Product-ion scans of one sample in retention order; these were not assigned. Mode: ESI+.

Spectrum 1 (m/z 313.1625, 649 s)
• 143.0838,36
• 155.0472,61
• 155.0895,21
• 157.1065,22
• 169.0653,25
• 169.0999,29
• 170.0762,29
• 183.1152,34
• 243.1412,31
• 254.0597,25
• 257.1198,100
• 282.0515,34
• 285.1833,19
• 300.0638,22

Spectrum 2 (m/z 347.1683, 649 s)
• 91.0542,20
• 117.0695,70
• 131.0855,26
• 135.0447,21
• 143.0851,22
• 149.0574,25
• 161.0588,47
• 187.0758,29
• 203.0706,73
• 253.1189,28
• 271.1317,100
• 272.1317,22
• 311.1644,21
• 329.1763,23

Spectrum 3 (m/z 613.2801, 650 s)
• 85.0640,6
• 253.1251,2
• 271.1331,15
• 272.1337,4
• 289.1426,100
• 290.1466,15
• 291.1453,2
• 307.1519,1

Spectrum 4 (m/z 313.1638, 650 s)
• 142.0845,16
• 143.0843,20
• 155.0455,45
• 155.0796,31
• 157.0957,20
• 169.0656,14
• 170.0712,26
• 183.1179,45
• 211.1056,27
• 243.1409,25
• 257.1161,100
• 258.1300,29
• 282.0443,40
• 300.0613,39

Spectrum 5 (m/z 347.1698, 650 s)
• 117.0700,76
• 129.0705,21
• 131.0863,23
• 135.0435,30
• 143.0853,28
• 149.0599,23
• 161.0595,36
• 187.0774,25
• 203.0711,79
• 253.1207,21
• 259.1353,21
• 271.1317,100
• 272.1348,22
• 329.1712,24

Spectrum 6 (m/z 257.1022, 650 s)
• 107.0507,12
• 129.0698,21
• 135.0420,18
• 141.0698,26
• 142.0772,41
• 143.0859,21
• 154.0767,10
• 155.0496,100
• 156.0521,21
• 157.0629,17
• 159.0722,11
• 169.1010,16
• 170.0763,16
• 196.0879,9

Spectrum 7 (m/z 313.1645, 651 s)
• 142.0766,18
• 143.0874,15
• 145.0973,19
• 155.0481,47
• 155.0834,19
• 169.0954,18
• 170.0782,18
• 183.1155,26
• 211.1183,25
• 257.1175,100
• 258.1198,14
• 271.1336,23
• 282.0507,18
• 300.0659,34

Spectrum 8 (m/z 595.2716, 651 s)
• 85.0637,3
• 187.0711,2
• 253.1168,7
• 254.1174,2
• 255.1298,2
• 271.1328,37
• 272.1338,8
• 273.1463,2
• 289.1422,100
• 290.1468,14
• 291.1415,3
• 541.2518,3
• 559.2601,4
• 560.2748,4

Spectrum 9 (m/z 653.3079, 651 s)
• 257.1194,24
• 271.1303,26
• 272.1302,20
• 289.1438,100
• 290.1439,23
• 301.1726,18
• 301.2088,14
• 311.1641,21
• 313.1807,23
• 329.1750,78
• 330.1744,28
• 347.1823,55
• 348.1848,13
• 599.2869,13

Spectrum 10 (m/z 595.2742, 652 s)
• 85.0645,2
• 191.0686,2
• 205.0907,3
• 243.1318,2
• 253.1244,6
• 254.1206,2
• 271.1330,21
• 272.1320,6
• 289.1423,100
• 290.1469,16
• 541.2452,4
• 541.3345,2
• 559.2672,4
• 560.2735,3

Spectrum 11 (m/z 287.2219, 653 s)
• 67.0544,29
• 79.0525,8
• 85.0660,44
• 95.0882,15
• 105.0696,7
• 107.0482,11
• 117.0687,7
• 131.0488,100
• 133.1013,7
• 137.1364,8
• 143.0851,8
• 204.0786,28
• 205.0907,11
• 271.1323,18

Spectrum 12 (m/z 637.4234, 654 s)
• 99.0444,18
• 109.0979,9
• 123.1165,10
• 179.1067,9
• 189.0879,10
• 191.1136,17
• 199.1452,11
• 233.1464,11
• 245.1585,15
• 255.2091,45
• 257.1091,8
• 283.2022,30
• 301.2139,100
• 302.2279,16

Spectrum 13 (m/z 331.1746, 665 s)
• 71.0480,43
• 107.0517,14
• 109.1014,18
• 127.1110,64
• 131.0474,27
• 185.0566,16
• 187.0759,16
• 203.0661,13
• 204.0823,24
• 205.0851,100
• 227.1120,13
• 295.1791,20
• 297.1956,13
• 313.1772,68

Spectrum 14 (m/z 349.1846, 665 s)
• 71.0481,15
• 95.0837,11
• 105.0714,14
• 127.1094,38
• 149.0573,12
• 171.1164,10
• 187.0774,11
• 225.1272,22
• 227.1130,13
• 295.1673,19
• 313.1776,62
• 314.1853,20
• 331.1892,100
• 332.1919,20

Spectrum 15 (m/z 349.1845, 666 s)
• 71.0479,11
• 105.0674,11
• 109.1028,14
• 127.1129,33
• 183.1101,13
• 203.0730,11
• 225.1274,15
• 227.1106,17
• 285.1730,11
• 295.1683,15
• 313.1792,100
• 314.1854,21
• 331.1879,88
• 332.1987,35

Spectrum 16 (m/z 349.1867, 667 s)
• 71.0497,15
• 105.0665,12
• 127.1122,39
• 143.0832,13
• 145.0971,14
• 183.1120,12
• 187.0734,16
• 225.1258,23
• 227.1085,23
• 295.1698,21
• 313.1764,89
• 314.1745,19
• 331.1907,100
• 332.1881,24

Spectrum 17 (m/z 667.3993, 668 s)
• 123.1178,12
• 159.1181,12
• 173.1325,19
• 199.1485,19
• 219.1467,12
• 233.1553,16
• 245.1473,21
• 255.2114,32
• 283.2050,34
• 301.2154,100
• 302.2173,34
• 313.1792,16
• 319.2233,21
• 331.1870,18

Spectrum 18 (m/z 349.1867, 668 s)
• 127.1106,43
• 143.0813,10
• 149.0600,10
• 155.0836,11
• 183.1158,12
• 187.0735,10
• 203.0679,9
• 225.1236,35
• 227.1097,18
• 295.1678,32
• 313.1780,72
• 314.1922,16
• 331.1895,100
• 332.1966,19

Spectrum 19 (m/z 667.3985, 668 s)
• 109.0989,18
• 123.1176,13
• 143.0851,10
• 159.1216,12
• 161.1382,11
• 233.1510,16
• 245.1453,13
• 255.2084,49
• 265.1966,19
• 283.2002,33
• 301.2144,100
• 302.2218,19
• 303.1546,11
• 331.1938,19

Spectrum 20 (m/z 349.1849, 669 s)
• 71.0492,10
• 99.0788,8
• 105.0700,11
• 127.1124,28
• 129.0693,9
• 183.1154,9
• 203.0691,12
• 225.1232,26
• 227.1065,12
• 295.1675,22
• 313.1788,82
• 314.1787,13
• 331.1877,100
• 332.1859,14

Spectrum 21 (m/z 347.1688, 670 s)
• 71.0504,15
• 83.0481,31
• 127.1096,23
• 149.0598,15
• 183.1203,17
• 203.0695,15
• 225.1270,30
• 227.1069,29
• 255.1014,25
• 295.1660,30
• 311.1584,22
• 313.1805,90
• 331.1908,100
• 345.0999,15

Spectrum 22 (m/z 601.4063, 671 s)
• 147.1157,27
• 159.1147,61
• 161.1319,100
• 162.1361,20
• 189.0890,19
• 199.1488,28
• 209.1296,14
• 245.1591,28
• 255.2091,83
• 256.2112,26
• 265.1922,18
• 283.2050,44
• 301.2152,98
• 302.2154,19

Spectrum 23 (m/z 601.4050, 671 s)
• 109.1002,14
• 147.1163,17
• 149.1342,11
• 159.1150,48
• 161.1324,100
• 199.1481,13
• 219.1462,11
• 245.1529,25
• 255.2117,61
• 256.2111,11
• 265.1927,15
• 283.2056,35
• 301.2144,90
• 302.2196,21

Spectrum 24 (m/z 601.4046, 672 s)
• 109.0984,12
• 131.0833,14
• 147.1178,19
• 159.1174,38
• 161.1319,81
• 162.1379,12
• 199.1477,20
• 245.1537,23
• 255.2086,75
• 256.2124,16
• 265.1953,15
• 283.2048,40
• 301.2150,100
• 302.2154,15

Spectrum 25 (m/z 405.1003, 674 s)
• 194.0457,29
• 329.0615,24
• 344.0899,55
• 359.0822,27
• 372.0817,69
• 373.0981,27
• 375.0605,65
• 389.0855,48
• 390.0896,100
• 390.1408,56
• 391.0938,46

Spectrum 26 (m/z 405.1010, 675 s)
• 290.0368,9
• 329.0667,11
• 344.0868,42
• 345.0890,17
• 359.0804,9
• 360.1089,10
• 372.0793,35
• 372.1387,12
• 373.0767,21
• 375.0654,47
• 376.0754,9
• 389.0783,21
• 390.0929,100
• 391.1015,36

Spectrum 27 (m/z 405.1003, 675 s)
• 344.0883,45
• 345.0926,15
• 358.0847,12
• 359.0722,22
• 360.0418,10
• 372.0820,36
• 372.1332,19
• 373.0857,20
• 375.0684,59
• 376.0760,15
• 390.0888,100
• 390.2615,10
• 391.0930,39
• 392.0856,10

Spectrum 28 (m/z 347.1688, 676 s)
• 83.0512,10
• 95.0846,12
• 105.0691,21
• 117.0689,19
• 131.0484,22
• 131.0858,19
• 143.0828,15
• 145.0647,10
• 145.0998,14
• 171.0837,12
• 204.0793,10
• 205.0824,19
• 329.1742,100
• 330.1800,20

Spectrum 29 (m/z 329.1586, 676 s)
• 79.0533,11
• 81.0712,11
• 91.0537,26
• 95.0854,15
• 105.0664,11
• 117.0692,38
• 119.0495,22
• 131.0487,100
• 131.0821,33
• 133.0644,24
• 143.0845,21
• 159.0863,11
• 204.0751,38
• 205.0846,31

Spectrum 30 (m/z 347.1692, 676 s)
• 91.0561,11
• 95.0849,9
• 105.0704,9
• 117.0688,27
• 131.0494,16
• 131.0846,22
• 145.0608,15
• 155.0854,12
• 187.0819,12
• 204.0759,12
• 205.0831,21
• 311.1633,11
• 329.1744,100
• 330.1824,23

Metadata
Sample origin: Eremophila platycalyx
Mass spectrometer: micrOTOF-Q II
Run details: setting: eremean; material: leaf extract; phylogenetic clade: h11
Project: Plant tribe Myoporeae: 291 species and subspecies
